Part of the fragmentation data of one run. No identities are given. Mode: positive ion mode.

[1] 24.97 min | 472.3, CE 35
Intense, above 50% of base peak:
244.2
Moderate, 10-50%:
357.3	226.2	255.2	455.3
Faint, below 10%:
454.3	272.2	175.1	209.1

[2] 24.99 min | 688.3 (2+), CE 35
Intense, above 50% of base peak:
1111.5	670.6	1112.6	1040.4	678.7	767.3	555.7
Moderate, 10-50%:
679.5	633.6	590.5	556.6	749.6	768.4	1041.5	748.4	1109.5	880.5	861.5

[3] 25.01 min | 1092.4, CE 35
Intense, above 50% of base peak:
1075.7	1074.6	1001.6	473.3	832.4	861.4	849.4
Moderate, 10-50%:
358.2	814.4	748.5	1057.6	831.6	505.2	588.4	717.3	618.2	735.4	713.2

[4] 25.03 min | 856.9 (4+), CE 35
Intense, above 50% of base peak:
787.7
Moderate, 10-50%:
927.2	874.5	1049.9	950.9	898.1
Faint, below 10%:
974.5	513.4	879.1	805.4	783.2	1054.6

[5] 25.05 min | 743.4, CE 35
Intense, above 50% of base peak:
725.5	699.5
Moderate, 10-50%:
255.2	320.2	272.1	436.3	726.6	337.1	454.3
Faint, below 10%:
713.5	472.4	385.4	707.5	664.5	571.5	708.5	681.5	724.2

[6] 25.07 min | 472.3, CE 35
Intense, above 50% of base peak:
244.1
Moderate, 10-50%:
357.3	255.1	226.2	455.3
Faint, below 10%:
454.3	272.2	209.1

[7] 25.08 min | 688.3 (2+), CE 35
Intense, above 50% of base peak:
1111.6	767.4	748.4
Moderate, 10-50%:
1040.6	678.6	1112.7	880.6	588.4	473.3	670.4	861.6	671.1	679.5	669.5	1041.6	556.4	555.5	768.5

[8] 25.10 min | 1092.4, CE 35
Intense, above 50% of base peak:
1075.5	1074.6	1001.5	473.3	832.4	861.5	748.4
Moderate, 10-50%:
849.4	358.3	1057.5	814.3	505.3	1073.9	831.4	588.5	717.4	618.3	735.5

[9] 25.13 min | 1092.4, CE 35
Intense, above 50% of base peak:
1074.5	1075.6	832.3	1001.5	473.3
Moderate, 10-50%:
861.5	849.3	748.5	358.3	1057.7	814.3	505.2	588.5	731.5	735.3	618.2	831.3	717.3

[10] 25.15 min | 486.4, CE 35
Intense, above 50% of base peak:
260.2	227.1
Moderate, 10-50%:
242.2	199.1	373.3	295.1
Faint, below 10%:
340.1	147.1	197.1	468.4

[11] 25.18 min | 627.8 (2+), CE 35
Intense, above 50% of base peak:
575.5
Moderate, 10-50%:
514.4	518.1	513.4	619.0	503.9	921.6	610.5	890.6	579.4	1034.7	461.5	563.9	609.6	399.2	775.5	480.2
Faint, below 10%:
566.5

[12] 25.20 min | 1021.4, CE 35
Intense, above 50% of base peak:
1004.5
Moderate, 10-50%:
1003.8
Faint, below 10%:
473.3	778.5

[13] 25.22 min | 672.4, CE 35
Intense, above 50% of base peak:
628.5
Moderate, 10-50%:
255.2	654.5	655.5	272.2
Faint, below 10%:
270.2	642.5	637.5	212.1	593.6	368.4	610.5	385.4	472.3

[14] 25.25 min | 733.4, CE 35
Intense, above 50% of base peak:
377.1	716.5
Moderate, 10-50%:
262.1	244.1	490.2	245.2	359.2	357.3	462.2	715.6	472.3	342.1	226.2
Faint, below 10%:
360.2	698.4	234.1	473.2

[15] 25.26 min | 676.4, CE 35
Intense, above 50% of base peak:
658.5	502.4	389.3	258.2	512.4	276.2	530.4
Moderate, 10-50%:
288.0	270.3	399.1	401.4	240.2	494.4	484.3	373.2	383.2	485.4	354.2

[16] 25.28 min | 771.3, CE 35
Intense, above 50% of base peak:
754.4	643.3
Moderate, 10-50%:
528.2	753.4	500.2	493.3	736.4
Faint, below 10%:
626.4	475.4	625.3	737.4

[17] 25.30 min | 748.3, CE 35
Intense, above 50% of base peak:
731.4	473.3	391.2	730.4
Moderate, 10-50%:
505.3	403.1	502.2	358.4	244.2	487.3	341.2	262.1	713.4	729.5	504.5	456.3	488.2	477.2

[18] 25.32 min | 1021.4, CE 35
Intense, above 50% of base peak:
1004.6	1004.0
Faint, below 10%:
473.3	358.3	778.5	986.5	930.6	748.4

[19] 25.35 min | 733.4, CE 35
Intense, above 50% of base peak:
377.2	244.2
Moderate, 10-50%:
716.5	262.1	490.1	359.2	245.2	715.8	357.3	462.2	472.2
Faint, below 10%:
342.2	226.2	360.3	698.4	234.1

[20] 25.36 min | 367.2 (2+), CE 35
Intense, above 50% of base peak:
472.4	350.3	629.4	358.6
Moderate, 10-50%:
234.1	262.0	244.2	349.3	619.4	357.4
Faint, below 10%:
337.7	270.2	490.2	329.2	473.3	377.2	310.2

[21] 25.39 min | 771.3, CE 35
Intense, above 50% of base peak:
754.5	643.3
Moderate, 10-50%:
753.7	528.2	500.3	493.3	736.5
Faint, below 10%:
626.3	752.8	475.2	625.4	735.8	737.6	511.3	414.2

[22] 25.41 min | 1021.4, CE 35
Intense, above 50% of base peak:
1004.6	1004.0
Faint, below 10%:
473.4	778.3	930.5	1002.9	358.3	986.7

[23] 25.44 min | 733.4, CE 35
Intense, above 50% of base peak:
377.2	716.5
Moderate, 10-50%:
262.1	244.1	245.1	490.3	359.2	357.3	715.6	462.2	472.3	342.1
Faint, below 10%:
226.2	360.2	698.5	234.2	473.2

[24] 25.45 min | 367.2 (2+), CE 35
Intense, above 50% of base peak:
472.3	350.2	358.6	629.4
Moderate, 10-50%:
234.2	262.1	244.2	349.4	619.5	357.3
Faint, below 10%:
337.7	270.2	329.2	490.2	473.2	377.1

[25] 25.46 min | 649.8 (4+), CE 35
Intense, above 50% of base peak:
778.2
Moderate, 10-50%:
772.3	631.4	748.4	701.2	604.2	632.3	536.3	588.4
Faint, below 10%:
237.1	811.7	999.1	988.1	244.2	423.3	930.6	763.7	869.3

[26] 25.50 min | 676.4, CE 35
Intense, above 50% of base peak:
658.6	502.4	389.3	258.2	512.4	276.2	270.2
Moderate, 10-50%:
530.2	401.3	288.3	399.3	628.5	494.2	657.9	240.2	383.2	666.7	485.3

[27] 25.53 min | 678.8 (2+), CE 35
Intense, above 50% of base peak:
748.3	1092.6	861.4	1021.5
Moderate, 10-50%:
546.8	588.3	473.3	661.1	669.9	591.3	999.4	358.3	1113.5	511.4	318.2	597.3	884.4	609.3

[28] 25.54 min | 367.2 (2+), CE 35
Intense, above 50% of base peak:
472.3	350.2	629.4	358.6
Moderate, 10-50%:
234.1	262.1	244.2	619.5
Faint, below 10%:
357.3	270.2	337.7	490.2	329.1	473.2	377.2

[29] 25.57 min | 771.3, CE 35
Intense, above 50% of base peak:
754.5	643.3
Moderate, 10-50%:
753.7	528.2	500.2	493.2	736.5
Faint, below 10%:
626.3	625.3	737.4	752.8	642.6	475.3	414.2

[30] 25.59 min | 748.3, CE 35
Intense, above 50% of base peak:
731.4	473.3	730.4
Moderate, 10-50%:
391.2	505.3	502.1	403.0	358.3	244.2	456.3	713.4	729.6	487.3	341.2	474.1
Faint, below 10%:
373.1	460.3	477.2

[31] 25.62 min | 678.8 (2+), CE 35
Intense, above 50% of base peak:
748.4	1092.6	861.5	1021.5
Moderate, 10-50%:
546.8	588.4	473.3	670.0	591.2	358.3	661.2	511.4	1113.4	999.4	318.1	247.0	597.3	609.4

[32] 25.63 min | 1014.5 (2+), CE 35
Intense, above 50% of base peak:
993.1
Moderate, 10-50%:
974.1	961.1	982.6	1530.8
Faint, below 10%:
984.1	997.2	766.0

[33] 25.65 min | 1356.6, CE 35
Intense, above 50% of base peak:
1338.7
Moderate, 10-50%:
1339.7	1265.6	1092.7	999.4	1113.6	473.2	748.3	1096.5	1095.5	1021.5	1321.7	1004.5	1078.5	981.5	588.3	1338.1	861.5

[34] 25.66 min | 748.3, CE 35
Intense, above 50% of base peak:
731.4	473.4	730.6	505.2
Moderate, 10-50%:
391.2	502.1	403.1	358.3	244.2	729.8	713.4	456.3	341.3	487.3	488.2	262.2	460.3	504.4

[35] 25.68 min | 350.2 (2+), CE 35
Intense, above 50% of base peak:
343.1
Moderate, 10-50%:
456.1	341.2	244.1	357.3	129.0
Faint, below 10%:
147.1	428.2	226.1	130.1	571.4

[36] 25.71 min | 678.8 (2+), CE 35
Intense, above 50% of base peak:
748.4	1092.6	861.5	1021.6
Moderate, 10-50%:
546.8	588.3	473.3	669.9	591.3	597.3	999.4	661.2	358.2	1113.5	884.4	511.4	318.1	265.2

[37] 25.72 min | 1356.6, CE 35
Intense, above 50% of base peak:
1338.6
Moderate, 10-50%:
1339.6	1113.5	1265.6	1092.6	999.5	1095.4	473.3	1078.5	1096.4	748.6	1021.5	1312.5	861.5	1321.7	588.4	981.5	1004.6

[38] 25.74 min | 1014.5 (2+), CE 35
Intense, above 50% of base peak:
993.2
Moderate, 10-50%:
974.0	961.2	982.7	1530.8	984.1
Faint, below 10%:
766.0	997.3	537.3

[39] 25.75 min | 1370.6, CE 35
Intense, above 50% of base peak:
1352.8
Moderate, 10-50%:
1272.5	1353.7	1352.1	1127.5	1106.6	1013.4	1109.5	1035.6	473.3	1335.6	762.5	1279.6	1110.5	1299.9	1334.8	1326.7	1092.4

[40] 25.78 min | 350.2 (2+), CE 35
Intense, above 50% of base peak:
343.1
Moderate, 10-50%:
456.1	341.2	244.1	357.3	129.1
Faint, below 10%:
428.3	226.2	147.0	130.1	571.3	344.2	327.3

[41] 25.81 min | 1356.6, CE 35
Intense, above 50% of base peak:
1338.6
Moderate, 10-50%:
1339.7	1265.6	1113.5	1092.6	473.3	748.3	999.5	1096.5	1095.5	1021.5	1321.6	1078.5	1004.5	981.4	861.5
Faint, below 10%:
1312.8	588.4

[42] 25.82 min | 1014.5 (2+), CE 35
Intense, above 50% of base peak:
993.3
Moderate, 10-50%:
974.4	961.4
Faint, below 10%:
984.4	1530.8	982.5	983.2	766.2

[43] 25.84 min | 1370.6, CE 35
Intense, above 50% of base peak:
1352.8
Moderate, 10-50%:
1352.1	1353.7	1127.6	1106.6	1035.5	473.3	1299.7	1013.5	1109.4	1279.7	762.4	1326.7	1092.5	1272.4	1335.7	995.4	1110.6

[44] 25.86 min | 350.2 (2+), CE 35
Intense, above 50% of base peak:
343.1
Moderate, 10-50%:
456.2	341.2	244.2	357.3	129.1
Faint, below 10%:
226.2	147.1	428.3	571.3	130.0	341.9

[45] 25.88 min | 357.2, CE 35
Intense, above 50% of base peak:
339.3	244.2	147.1
Moderate, 10-50%:
226.2	130.1	211.1	129.1	269.1
Faint, below 10%:
183.2	268.1	321.2	229.2

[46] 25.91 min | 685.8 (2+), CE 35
Intense, above 50% of base peak:
762.4	1106.6	1035.6	875.5	553.8
Moderate, 10-50%:
748.3	861.5	588.3	473.2	668.1	676.8	518.4	1127.6	898.4	591.3	244.3	1013.4	358.3

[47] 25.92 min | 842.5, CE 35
Intense, above 50% of base peak:
824.7	798.7
Moderate, 10-50%:
436.2	535.3	553.5	824.0	454.3	825.6	272.2	571.6	812.7	255.3	472.4
Faint, below 10%:
780.6	806.6	508.4	353.2	807.7

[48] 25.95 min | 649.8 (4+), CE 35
Intense, above 50% of base peak:
778.7
Moderate, 10-50%:
754.9	773.0	815.6
Faint, below 10%:
812.6	772.4	812.0	778.0	588.4	809.8	1035.0	701.1	473.5	265.1	931.2	237.1	631.9	695.5

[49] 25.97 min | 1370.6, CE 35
Intense, above 50% of base peak:
1352.8
Moderate, 10-50%:
1352.1	1353.8	1127.5	1106.6	1035.5	1013.6	473.4	1335.7	1326.6	995.5	1279.7	1109.5	762.4	1299.7	1092.5	1334.7	898.5

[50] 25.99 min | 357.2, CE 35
Intense, above 50% of base peak:
339.2	244.2	147.2
Moderate, 10-50%:
226.1	130.1	211.1	269.1	129.0
Faint, below 10%:
183.2

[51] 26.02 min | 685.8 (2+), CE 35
Intense, above 50% of base peak:
1106.5	762.5	1035.5	553.9	875.6
Moderate, 10-50%:
748.4	861.6	588.4	676.8	473.3	668.2	1127.5	518.3	591.2	318.1	358.2	604.4	898.5

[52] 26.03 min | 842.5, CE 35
Intense, above 50% of base peak:
824.6	798.6
Moderate, 10-50%:
436.3	535.3	553.4	454.3	823.8	825.6	272.1	812.7	571.4	472.4	255.2	780.4
Faint, below 10%:
513.3	807.6	806.5	482.1

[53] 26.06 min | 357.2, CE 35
Intense, above 50% of base peak:
339.2	244.2	147.1
Moderate, 10-50%:
226.2	211.1	130.1	129.1	269.0
Faint, below 10%:
183.2	229.1	321.3

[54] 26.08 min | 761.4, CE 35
Intense, above 50% of base peak:
405.3
Moderate, 10-50%:
262.1	744.5	743.7	518.3	245.2	387.2	244.2	742.7
Faint, below 10%:
490.3	370.2	500.4	388.2

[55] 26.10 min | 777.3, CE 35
Intense, above 50% of base peak:
757.5	760.5
Moderate, 10-50%:
401.3	759.7	758.9	742.4	684.7	534.3
Faint, below 10%:
649.4	499.4	506.4

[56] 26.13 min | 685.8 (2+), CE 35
Intense, above 50% of base peak:
1106.5	762.4	1035.5	875.5	553.8
Moderate, 10-50%:
748.4	588.4	861.5	473.3	677.0	668.2	518.4	604.3	358.3	898.4	1013.6	609.4	591.2

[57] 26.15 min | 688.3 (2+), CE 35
Intense, above 50% of base peak:
678.7	1109.6	633.6	1111.7	748.3	767.4	1040.6
Moderate, 10-50%:
669.7	878.6	1038.6	555.5	1111.0	1108.6	473.2	554.8	880.5	764.4	763.4

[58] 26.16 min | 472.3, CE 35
Intense, above 50% of base peak:
244.2
Moderate, 10-50%:
357.3	226.2	455.3	255.2
Faint, below 10%:
454.3	272.2	209.1

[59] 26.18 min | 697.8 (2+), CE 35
Intense, above 50% of base peak:
675.8	689.1	680.2	1130.5	767.3
Moderate, 10-50%:
1059.5	570.4	880.5	643.6	473.4	666.8	633.8	676.5	652.4	624.8	667.5	658.6	610.3

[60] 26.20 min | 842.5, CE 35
Intense, above 50% of base peak:
824.7	798.5
Moderate, 10-50%:
436.1	824.0	535.4	825.6	553.4	454.2	272.3	812.7	571.5	255.3	472.3	780.6	806.5
Faint, below 10%:
385.4	807.6	353.1

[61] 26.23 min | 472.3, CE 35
Intense, above 50% of base peak:
244.2
Moderate, 10-50%:
357.2	226.1	255.1	455.3
Faint, below 10%:
454.3	272.3	209.1

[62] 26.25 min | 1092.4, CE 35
Intense, above 50% of base peak:
1075.5	1074.6	832.5	473.4	1001.6
Moderate, 10-50%:
849.5	748.4	861.4	1057.5	358.2	814.4	505.3	735.2	588.3	831.4	618.3	731.4	717.4

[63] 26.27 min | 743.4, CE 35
Intense, above 50% of base peak:
725.6	699.6
Moderate, 10-50%:
255.2	436.2	320.2	272.2	726.6	337.2	454.3
Faint, below 10%:
724.4	713.5	472.3	707.4	681.6	385.3	708.6	254.1	368.4

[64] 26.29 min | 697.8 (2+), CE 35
Intense, above 50% of base peak:
676.1	570.4	689.1	680.2
Moderate, 10-50%:
667.1	643.6	767.5	1130.5	633.8	652.5	473.4	634.5	625.5	688.5	1059.7	588.6	880.6	624.8

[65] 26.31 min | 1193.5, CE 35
Intense, above 50% of base peak:
1175.7	1176.7	1102.5	1021.6	933.4	473.2	1149.9	1149.2
Moderate, 10-50%:
950.5	748.4	588.4	861.5	1004.5	932.5	731.3	915.5	818.3	1158.5

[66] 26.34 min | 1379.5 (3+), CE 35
Intense, above 50% of base peak:
1353.2
Moderate, 10-50%:
1240.6	1294.6	1186.5	1251.6
Faint, below 10%:
1361.7	1142.5	1022.5	1773.1	1352.6	1021.5	1288.6	907.4	1260.5

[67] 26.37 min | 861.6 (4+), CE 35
Intense, above 50% of base peak:
792.5
Moderate, 10-50%:
791.7	881.0	933.6	904.5	957.2	513.4
Faint, below 10%:
1056.5	473.3	618.2	844.6	601.3	843.5	980.8	885.5	1055.9	805.5	787.5

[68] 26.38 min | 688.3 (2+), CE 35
Intense, above 50% of base peak:
678.6	669.6	1111.6	1109.6
Moderate, 10-50%:
670.5	1038.5	555.0	763.6	634.1	748.4	473.3	765.6	642.2	665.7	764.6	633.3	358.2	519.8

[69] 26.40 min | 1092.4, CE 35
Intense, above 50% of base peak:
1075.6	1001.6	1074.6	832.4	473.4	849.3	861.6
Moderate, 10-50%:
748.4	358.3	1057.6	505.3	831.5	814.4	588.4	735.4	717.3	620.4	731.5

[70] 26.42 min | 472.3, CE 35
Intense, above 50% of base peak:
244.2
Moderate, 10-50%:
357.3	226.1	255.2	455.4	454.6
Faint, below 10%:
272.2	209.2

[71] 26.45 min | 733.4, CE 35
Intense, above 50% of base peak:
377.2	716.3
Moderate, 10-50%:
262.1	244.1	490.2	245.1	359.2	357.3	462.3	226.1	472.3	342.1
Faint, below 10%:
360.2	698.5	234.1	473.3

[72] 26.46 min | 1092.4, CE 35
Intense, above 50% of base peak:
1075.5	1074.5	1001.6	473.3	832.5	849.3	861.5
Moderate, 10-50%:
358.3	748.5	1057.6	505.2	814.3	588.4	831.5	735.3	717.4	618.2	760.4

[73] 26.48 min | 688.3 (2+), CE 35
Intense, above 50% of base peak:
678.6
Moderate, 10-50%:
1109.6	1111.6	555.2	1038.6	669.8	588.4	1040.6	748.5	1112.5	670.6	765.6	767.5	763.6	861.5	1037.7	749.5	1108.5

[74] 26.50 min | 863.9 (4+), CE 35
Intense, above 50% of base peak:
794.7
Moderate, 10-50%:
883.8	936.5	1059.2	960.2	513.4
Faint, below 10%:
907.4	888.4	793.5	983.9	846.6	1068.9	790.3	927.2

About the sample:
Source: Homo sapiens
MS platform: Thermo LTQ XL
Sample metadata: material: sweat; method: gel loaded with 2ug_Protein; treatment: exercise on treadmill; fraction: gel slice J; chromatography: Reversed phase; Easy-Spray PepMap 50µm x 150µm, 100Å, 2µm
Title: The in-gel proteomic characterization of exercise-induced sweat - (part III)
